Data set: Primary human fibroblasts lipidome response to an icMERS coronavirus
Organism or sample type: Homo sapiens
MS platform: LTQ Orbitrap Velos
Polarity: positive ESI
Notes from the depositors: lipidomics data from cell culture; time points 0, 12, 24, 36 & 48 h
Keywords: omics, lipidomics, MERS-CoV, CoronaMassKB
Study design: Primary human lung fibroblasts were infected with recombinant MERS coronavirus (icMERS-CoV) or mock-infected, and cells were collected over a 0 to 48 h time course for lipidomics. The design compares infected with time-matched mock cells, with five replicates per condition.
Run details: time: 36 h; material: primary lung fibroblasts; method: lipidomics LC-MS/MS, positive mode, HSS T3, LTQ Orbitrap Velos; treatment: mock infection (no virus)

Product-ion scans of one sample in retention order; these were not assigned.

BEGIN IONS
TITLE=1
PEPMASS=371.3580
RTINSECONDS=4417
371.359 100
148.122 1
244.215 1
352.396 1
195.036 1
260.248 1
245.219 1
261.251 1
289.282 1
290.273 1
END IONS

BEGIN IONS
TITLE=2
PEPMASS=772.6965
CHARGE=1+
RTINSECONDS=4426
184.074 100
369.351 9
109.102 6
123.117 5
END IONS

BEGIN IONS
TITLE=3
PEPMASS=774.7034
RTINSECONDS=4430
370.393 100
183.964 57
369.354 45
757.884 42
756.886 16
756.067 7
END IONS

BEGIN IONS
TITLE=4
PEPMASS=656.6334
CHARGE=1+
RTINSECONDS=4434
439.470 100
639.568 92
638.684 85
551.650 60
383.302 50
525.670 43
411.467 42
355.413 35
467.651 35
524.702 24
END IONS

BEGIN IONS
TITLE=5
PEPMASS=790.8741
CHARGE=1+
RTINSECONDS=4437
773.950 100
184.075 55
772.804 40
605.637 26
649.702 16
534.737 14
730.827 6
747.599 6
535.781 5
185.031 5
END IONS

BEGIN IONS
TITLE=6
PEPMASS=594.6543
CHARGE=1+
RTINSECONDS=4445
356.390 100
338.378 4
END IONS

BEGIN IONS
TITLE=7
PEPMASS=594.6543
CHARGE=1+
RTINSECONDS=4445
356.483 100
END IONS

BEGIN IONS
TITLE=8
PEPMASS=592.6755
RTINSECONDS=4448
592.976 100
592.283 11
END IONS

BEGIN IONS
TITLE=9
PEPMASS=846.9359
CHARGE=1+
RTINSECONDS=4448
846.938 100
590.661 41
534.599 22
828.928 16
591.665 16
829.931 9
535.602 7
296.332 7
594.656 4
352.395 3
END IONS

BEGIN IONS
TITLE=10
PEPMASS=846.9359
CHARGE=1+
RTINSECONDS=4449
829.161 100
590.872 56
830.120 33
534.798 29
591.855 9
562.822 5
END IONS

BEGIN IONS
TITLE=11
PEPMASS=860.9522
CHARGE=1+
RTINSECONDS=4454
843.991 100
843.076 31
370.403 6
719.795 4
END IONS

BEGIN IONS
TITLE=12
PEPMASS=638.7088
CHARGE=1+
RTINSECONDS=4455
619.919 100
620.903 25
END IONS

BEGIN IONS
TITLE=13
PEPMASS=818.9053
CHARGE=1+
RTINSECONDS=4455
184.074 100
818.906 45
185.077 22
186.078 10
125.000 4
END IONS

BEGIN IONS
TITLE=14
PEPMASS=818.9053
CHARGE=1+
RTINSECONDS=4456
183.974 100
801.977 66
800.981 63
185.073 21
547.674 17
562.783 13
186.041 11
758.868 6
521.680 5
506.671 5
END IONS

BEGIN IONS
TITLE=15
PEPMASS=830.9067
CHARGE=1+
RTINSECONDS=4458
184.074 100
185.077 9
END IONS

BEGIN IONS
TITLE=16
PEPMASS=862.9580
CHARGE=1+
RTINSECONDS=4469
862.971 100
184.074 65
495.235 19
219.083 10
223.020 9
179.996 9
435.387 9
420.080 8
161.145 7
END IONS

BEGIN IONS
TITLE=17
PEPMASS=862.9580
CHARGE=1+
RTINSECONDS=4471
846.064 100
845.301 42
804.842 32
844.270 21
563.645 12
495.283 11
591.731 6
801.113 6
591.031 5
589.754 5
END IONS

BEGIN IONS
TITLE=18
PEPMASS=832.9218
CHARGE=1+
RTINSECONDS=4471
184.074 100
832.927 35
185.078 11
313.755 6
643.804 5
624.898 5
494.398 5
709.094 5
487.225 5
418.875 5
END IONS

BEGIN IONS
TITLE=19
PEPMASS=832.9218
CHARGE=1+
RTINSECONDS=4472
815.935 100
814.980 54
691.802 24
464.568 18
184.102 17
463.381 17
355.045 16
561.647 15
773.761 15
356.212 10
END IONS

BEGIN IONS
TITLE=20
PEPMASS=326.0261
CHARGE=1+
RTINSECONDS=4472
224.979 100
266.990 89
266.006 31
223.978 12
222.994 6
END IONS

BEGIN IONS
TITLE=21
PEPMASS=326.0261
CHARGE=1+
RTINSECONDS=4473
308.367 100
266.003 50
309.295 38
267.144 32
268.211 14
291.265 13
132.158 12
159.134 12
284.304 11
135.085 10
END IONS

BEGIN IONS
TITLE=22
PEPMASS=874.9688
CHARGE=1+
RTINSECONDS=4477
857.154 100
858.170 93
562.777 33
590.938 21
618.925 21
619.901 13
563.858 12
591.944 8
646.899 6
815.878 5
END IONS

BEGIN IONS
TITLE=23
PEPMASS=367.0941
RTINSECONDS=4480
123.117 100
163.157 97
322.759 97
159.116 97
107.072 90
129.977 86
139.168 80
328.097 76
END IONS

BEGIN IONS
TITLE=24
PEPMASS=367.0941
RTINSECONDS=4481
309.051 100
349.358 40
340.172 38
307.293 11
350.391 7
321.332 6
325.334 5
348.347 5
END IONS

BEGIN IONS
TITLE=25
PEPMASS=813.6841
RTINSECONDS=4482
184.023 100
795.836 33
753.555 5
796.877 4
END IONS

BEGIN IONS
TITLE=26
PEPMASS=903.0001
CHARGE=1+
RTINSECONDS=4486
886.034 100
885.275 36
603.690 15
884.241 7
843.110 4
211.212 4
END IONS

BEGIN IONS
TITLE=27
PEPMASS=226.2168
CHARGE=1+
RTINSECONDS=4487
208.166 100
166.115 98
86.090 51
167.217 18
184.217 16
138.039 15
155.122 14
209.267 13
94.118 12
191.181 11
END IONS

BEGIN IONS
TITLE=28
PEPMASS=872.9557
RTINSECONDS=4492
856.156 100
855.338 85
813.762 44
636.919 27
687.805 21
492.736 18
838.152 17
812.797 16
815.898 14
263.302 13
END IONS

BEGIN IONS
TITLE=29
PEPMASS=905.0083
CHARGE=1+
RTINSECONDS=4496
887.997 100
886.473 10
605.585 9
603.726 5
604.752 4
END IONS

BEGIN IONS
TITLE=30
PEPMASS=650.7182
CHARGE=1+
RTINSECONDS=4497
328.400 100
356.409 40
632.823 12
633.786 4
END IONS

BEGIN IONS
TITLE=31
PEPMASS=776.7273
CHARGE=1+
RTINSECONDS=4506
184.074 100
185.078 13
385.274 11
652.603 9
186.078 7
END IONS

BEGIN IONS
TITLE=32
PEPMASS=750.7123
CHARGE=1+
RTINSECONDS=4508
184.074 100
185.077 25
186.078 11
387.289 9
END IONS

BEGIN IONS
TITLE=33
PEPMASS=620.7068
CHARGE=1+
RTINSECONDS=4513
620.707 100
619.695 15
620.925 1
620.888 1
620.530 1
621.019 1
END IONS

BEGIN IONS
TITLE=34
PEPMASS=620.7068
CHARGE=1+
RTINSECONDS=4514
620.829 100
619.840 14
END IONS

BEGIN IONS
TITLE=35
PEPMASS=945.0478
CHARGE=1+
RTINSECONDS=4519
184.074 100
636.703 19
111.117 10
945.062 9
312.314 7
658.137 6
548.494 6
698.623 6
441.740 6
140.871 6
END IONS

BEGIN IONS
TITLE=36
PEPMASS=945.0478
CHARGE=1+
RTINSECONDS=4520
928.187 100
926.871 38
636.802 17
885.756 8
859.834 7
886.850 6
881.946 6
915.235 5
909.011 5
253.256 4
END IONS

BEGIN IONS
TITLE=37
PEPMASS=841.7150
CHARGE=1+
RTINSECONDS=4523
184.013 100
823.863 49
782.783 5
781.763 5
756.762 4
END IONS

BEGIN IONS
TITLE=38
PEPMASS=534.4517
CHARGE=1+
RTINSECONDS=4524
516.693 100
474.384 35
476.454 31
460.481 16
401.472 15
296.301 13
504.478 11
439.472 10
438.489 10
470.670 9
END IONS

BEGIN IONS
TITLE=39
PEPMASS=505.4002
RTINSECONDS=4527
487.561 100
488.294 21
447.342 21
497.019 19
483.024 15
469.539 12
486.893 11
445.399 10
388.858 7
461.563 7
END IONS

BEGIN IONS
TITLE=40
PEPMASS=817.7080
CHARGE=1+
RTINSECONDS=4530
183.955 100
799.732 37
184.983 23
186.006 9
END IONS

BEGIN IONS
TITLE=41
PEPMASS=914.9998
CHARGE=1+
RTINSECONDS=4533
897.942 100
896.828 62
879.950 16
855.872 14
856.736 9
855.148 6
879.043 6
836.950 5
638.210 5
575.730 5
END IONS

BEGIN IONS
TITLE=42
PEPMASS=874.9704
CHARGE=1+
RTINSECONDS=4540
858.117 100
857.171 95
815.823 58
816.836 26
562.747 22
575.722 19
591.914 16
814.960 12
618.729 12
590.844 11
END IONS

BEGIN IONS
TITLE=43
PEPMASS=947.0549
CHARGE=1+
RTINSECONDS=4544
930.235 100
929.215 25
928.250 9
887.170 8
593.885 7
592.926 6
591.801 6
590.885 5
675.844 5
870.052 4
END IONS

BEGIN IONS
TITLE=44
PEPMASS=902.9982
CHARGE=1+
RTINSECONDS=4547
886.082 100
885.094 78
590.843 47
591.739 21
646.842 19
603.650 10
647.791 8
END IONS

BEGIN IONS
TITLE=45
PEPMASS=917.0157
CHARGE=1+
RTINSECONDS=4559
899.951 100
898.932 53
857.866 34
858.696 13
733.850 9
832.802 6
882.141 5
340.337 5
839.709 5
734.718 5
END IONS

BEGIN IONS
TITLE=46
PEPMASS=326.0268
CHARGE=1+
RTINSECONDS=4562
266.137 100
308.243 69
309.182 41
267.093 36
284.178 26
307.365 23
183.118 17
265.288 14
167.064 12
263.143 12
END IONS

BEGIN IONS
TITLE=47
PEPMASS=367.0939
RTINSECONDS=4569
159.117 100
255.209 81
126.861 64
215.183 62
295.227 59
214.177 51
214.171 50
END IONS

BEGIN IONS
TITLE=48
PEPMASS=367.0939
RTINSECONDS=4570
308.973 100
349.397 43
340.058 29
307.234 14
350.326 6
348.392 5
325.314 5
255.256 4
END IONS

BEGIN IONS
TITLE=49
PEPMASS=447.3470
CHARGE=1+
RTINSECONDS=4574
289.132 100
141.069 82
307.194 34
99.036 21
85.042 21
148.954 8
END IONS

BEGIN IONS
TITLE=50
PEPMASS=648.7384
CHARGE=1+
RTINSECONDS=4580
648.738 100
647.726 33
648.517 1
648.969 1
648.422 1
648.922 1
649.019 1
648.370 1
END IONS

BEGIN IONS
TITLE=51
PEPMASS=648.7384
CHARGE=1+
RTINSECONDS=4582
648.910 100
647.943 30
END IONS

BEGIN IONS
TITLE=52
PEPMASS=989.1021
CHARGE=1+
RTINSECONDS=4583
972.145 100
971.067 42
903.834 39
927.147 35
742.005 35
930.994 34
589.545 30
749.501 29
620.578 28
929.421 25
END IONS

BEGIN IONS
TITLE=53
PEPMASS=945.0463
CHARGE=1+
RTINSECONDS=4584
184.073 100
945.049 21
773.498 8
697.969 7
187.178 7
406.269 7
255.061 7
483.094 6
175.122 6
97.102 6
END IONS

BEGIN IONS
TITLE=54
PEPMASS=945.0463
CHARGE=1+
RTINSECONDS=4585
928.294 100
927.551 54
885.940 12
885.078 11
926.562 10
838.935 6
912.801 6
239.254 6
300.359 5
881.708 4
END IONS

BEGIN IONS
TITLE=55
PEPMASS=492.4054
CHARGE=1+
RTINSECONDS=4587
474.460 100
447.461 96
475.427 70
434.347 35
432.391 19
193.075 18
462.417 16
407.290 16
483.790 15
456.515 11
END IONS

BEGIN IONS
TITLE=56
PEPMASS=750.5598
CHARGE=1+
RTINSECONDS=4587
184.074 100
185.077 24
186.078 10
338.379 10
387.286 6
339.381 6
END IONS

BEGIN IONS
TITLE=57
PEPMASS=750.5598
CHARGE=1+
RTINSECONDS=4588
301.295 100
300.327 98
184.069 89
390.409 83
626.678 68
364.248 65
732.676 34
661.982 34
338.407 29
609.711 27
END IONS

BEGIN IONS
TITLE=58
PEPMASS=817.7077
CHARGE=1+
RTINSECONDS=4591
183.986 100
799.733 27
185.017 19
185.966 8
END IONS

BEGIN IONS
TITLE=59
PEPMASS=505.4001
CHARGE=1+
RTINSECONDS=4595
487.492 100
447.266 24
488.455 19
497.143 17
496.083 16
445.373 16
469.742 12
463.462 11
446.380 8
455.697 7
END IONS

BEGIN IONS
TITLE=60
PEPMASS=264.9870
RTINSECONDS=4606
133.165 100
132.080 78
247.257 76
134.091 18
181.098 14
246.291 7
177.160 6
229.249 6
223.153 6
221.195 6
END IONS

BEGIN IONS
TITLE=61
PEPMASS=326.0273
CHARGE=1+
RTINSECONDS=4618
266.069 100
308.291 61
267.094 52
309.192 34
307.327 30
290.250 22
270.236 22
268.261 18
238.191 15
291.291 11
END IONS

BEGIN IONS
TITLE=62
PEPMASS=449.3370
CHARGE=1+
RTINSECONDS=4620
431.387 100
291.213 69
141.092 56
290.199 49
142.102 31
391.273 23
289.348 19
432.373 16
85.100 15
100.139 14
END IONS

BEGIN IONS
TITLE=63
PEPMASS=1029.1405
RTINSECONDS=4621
1012.266 100
1011.289 59
1010.274 40
943.916 38
810.199 19
993.501 17
370.419 16
895.706 16
549.535 15
929.163 13
END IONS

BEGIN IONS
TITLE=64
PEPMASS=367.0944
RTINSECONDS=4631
309.137 100
349.367 38
340.207 29
307.198 12
331.385 9
350.395 8
325.242 5
233.258 4
END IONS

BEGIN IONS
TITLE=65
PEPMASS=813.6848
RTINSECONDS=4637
184.008 100
795.960 30
184.985 5
END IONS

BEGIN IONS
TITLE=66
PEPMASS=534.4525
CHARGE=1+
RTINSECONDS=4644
516.464 100
517.455 86
474.297 57
504.521 30
476.443 29
525.530 23
256.077 16
472.576 14
491.824 14
492.445 13
END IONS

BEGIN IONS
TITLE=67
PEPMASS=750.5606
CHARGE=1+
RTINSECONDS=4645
390.359 100
184.086 86
732.783 81
626.680 81
364.339 78
692.657 40
387.431 38
185.032 31
479.480 25
733.883 22
END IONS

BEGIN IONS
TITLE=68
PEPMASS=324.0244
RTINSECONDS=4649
264.988 100
264.003 43
222.977 26
END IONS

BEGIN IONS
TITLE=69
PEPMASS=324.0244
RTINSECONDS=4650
263.909 100
306.264 88
305.331 44
265.129 35
307.277 29
266.286 22
179.994 13
282.145 13
280.272 13
135.087 11
END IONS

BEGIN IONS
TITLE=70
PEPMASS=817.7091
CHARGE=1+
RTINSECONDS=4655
184.005 100
799.931 28
185.009 16
185.985 9
END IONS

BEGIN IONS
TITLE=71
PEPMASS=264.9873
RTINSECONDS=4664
222.977 100
223.978 73
264.987 63
224.979 36
221.993 11
133.142 5
207.004 5
247.972 5
END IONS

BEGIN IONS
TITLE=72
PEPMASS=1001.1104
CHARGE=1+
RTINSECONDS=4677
983.008 100
942.497 62
984.144 43
783.894 35
916.344 34
839.198 33
941.615 32
964.900 29
943.802 28
917.182 23
END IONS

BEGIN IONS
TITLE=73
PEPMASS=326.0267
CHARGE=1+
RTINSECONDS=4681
266.112 100
308.337 42
267.091 35
307.362 30
309.353 23
284.243 14
265.126 13
268.245 9
210.261 7
139.156 6
END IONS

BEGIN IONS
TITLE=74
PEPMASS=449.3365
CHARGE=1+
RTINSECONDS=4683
431.498 100
291.221 59
141.109 47
290.278 47
391.224 42
142.133 39
289.179 29
308.270 27
389.308 24
309.354 18
END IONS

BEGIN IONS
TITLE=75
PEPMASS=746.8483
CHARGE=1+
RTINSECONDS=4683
746.847 100
184.074 22
125.000 1
END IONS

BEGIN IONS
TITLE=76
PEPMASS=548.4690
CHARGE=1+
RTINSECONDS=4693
475.429 100
531.392 68
530.585 54
540.243 28
490.426 18
489.268 17
488.328 15
362.211 13
305.168 12
361.276 11
END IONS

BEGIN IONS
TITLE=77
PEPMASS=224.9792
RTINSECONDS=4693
224.979 100
166.957 13
179.027 8
138.001 6
162.001 3
196.966 2
183.113 2
166.979 1
197.038 1
164.922 1
END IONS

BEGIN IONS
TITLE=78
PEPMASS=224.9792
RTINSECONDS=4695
179.059 100
207.158 91
183.185 32
208.211 10
183.999 10
189.162 9
165.074 8
161.134 7
166.150 7
143.133 5
END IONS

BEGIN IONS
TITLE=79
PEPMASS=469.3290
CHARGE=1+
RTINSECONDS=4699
452.521 100
451.457 53
409.367 48
430.526 38
329.310 35
411.339 21
423.453 17
433.515 15
407.915 11
410.339 11
END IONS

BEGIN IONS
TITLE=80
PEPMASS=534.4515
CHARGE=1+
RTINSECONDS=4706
516.490 100
517.403 60
476.137 46
474.475 19
471.270 18
489.513 16
477.189 15
264.255 11
447.510 11
449.401 10
END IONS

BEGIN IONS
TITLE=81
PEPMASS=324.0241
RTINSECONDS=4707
306.380 100
265.096 51
264.185 48
305.377 40
266.073 19
225.209 10
281.116 9
235.269 9
289.268 8
268.198 7
END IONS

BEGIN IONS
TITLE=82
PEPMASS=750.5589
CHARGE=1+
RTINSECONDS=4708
732.692 100
626.769 99
184.045 87
390.340 76
364.362 70
387.356 50
577.892 47
579.898 46
392.408 35
690.750 26
END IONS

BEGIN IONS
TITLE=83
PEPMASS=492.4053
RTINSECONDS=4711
474.448 100
447.452 95
434.240 52
475.465 44
432.325 23
456.552 22
484.329 16
433.317 15
135.065 13
335.395 13
END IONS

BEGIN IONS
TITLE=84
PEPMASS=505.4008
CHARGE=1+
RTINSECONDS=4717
487.573 100
447.153 30
488.358 16
279.293 11
469.494 9
448.485 8
420.092 7
462.471 5
470.511 5
496.238 4
END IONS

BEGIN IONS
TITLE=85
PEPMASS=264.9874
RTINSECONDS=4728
222.977 100
223.978 72
264.987 39
224.979 30
221.993 9
END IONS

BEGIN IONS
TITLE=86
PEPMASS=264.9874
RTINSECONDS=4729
133.073 100
132.023 72
134.120 24
204.843 17
207.088 10
181.022 9
191.239 9
147.126 8
127.072 7
206.162 6
END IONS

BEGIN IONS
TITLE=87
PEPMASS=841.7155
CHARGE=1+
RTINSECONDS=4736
183.979 100
823.791 37
782.709 22
756.772 10
783.636 7
794.822 6
781.681 5
END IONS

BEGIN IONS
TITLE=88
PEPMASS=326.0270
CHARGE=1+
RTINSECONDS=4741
266.062 100
308.372 41
267.029 40
309.237 28
283.255 13
307.363 11
284.149 10
291.239 10
285.310 9
280.270 8
END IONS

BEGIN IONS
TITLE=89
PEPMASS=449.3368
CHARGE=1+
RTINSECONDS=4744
431.479 100
291.199 53
290.250 45
141.046 40
389.165 33
142.167 30
391.226 29
289.253 18
432.436 17
309.354 16
END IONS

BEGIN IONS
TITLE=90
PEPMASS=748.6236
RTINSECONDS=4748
594.777 100
184.033 94
607.737 8
364.432 7
730.888 6
END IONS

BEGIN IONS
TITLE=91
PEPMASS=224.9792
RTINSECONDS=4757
178.963 100
207.165 89
196.948 28
165.020 19
183.063 15
184.006 13
189.191 11
168.019 9
169.090 9
208.262 7
END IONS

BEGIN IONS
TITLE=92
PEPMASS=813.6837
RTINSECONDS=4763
183.989 100
795.766 32
754.680 6
END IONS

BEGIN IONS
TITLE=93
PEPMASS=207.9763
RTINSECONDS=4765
207.976 100
166.086 3
190.159 1
177.848 1
171.795 1
178.045 1
182.097 1
104.943 1
204.987 1
END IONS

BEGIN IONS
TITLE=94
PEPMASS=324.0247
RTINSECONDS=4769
264.067 100
306.270 95
265.055 63
266.128 46
305.184 38
307.275 38
267.243 26
281.874 24
278.338 22
179.042 17
END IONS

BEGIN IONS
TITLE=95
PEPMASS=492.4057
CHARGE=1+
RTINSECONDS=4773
447.472 100
474.483 97
475.496 53
432.285 48
434.320 34
420.305 17
433.208 17
450.457 13
366.376 12
435.657 10
END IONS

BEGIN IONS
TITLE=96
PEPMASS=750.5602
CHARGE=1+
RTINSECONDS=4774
184.074 100
185.077 22
186.078 11
626.583 11
387.290 8
END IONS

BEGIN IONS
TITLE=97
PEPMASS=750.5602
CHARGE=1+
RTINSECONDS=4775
626.755 100
364.303 63
390.359 51
184.035 40
387.460 35
392.429 31
732.282 26
185.119 26
732.910 21
361.350 20
END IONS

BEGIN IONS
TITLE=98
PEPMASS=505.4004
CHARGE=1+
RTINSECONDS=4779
487.492 100
447.299 57
488.392 46
469.412 15
431.284 14
179.224 13
444.691 12
446.417 12
482.934 11
445.452 9
END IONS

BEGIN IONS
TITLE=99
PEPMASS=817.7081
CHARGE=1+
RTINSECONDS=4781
183.976 100
799.796 33
184.934 27
186.040 7
800.651 4
758.706 4
END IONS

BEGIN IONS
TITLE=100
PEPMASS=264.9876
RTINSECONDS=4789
222.977 100
264.987 70
223.978 70
224.979 26
221.993 10
207.003 7
END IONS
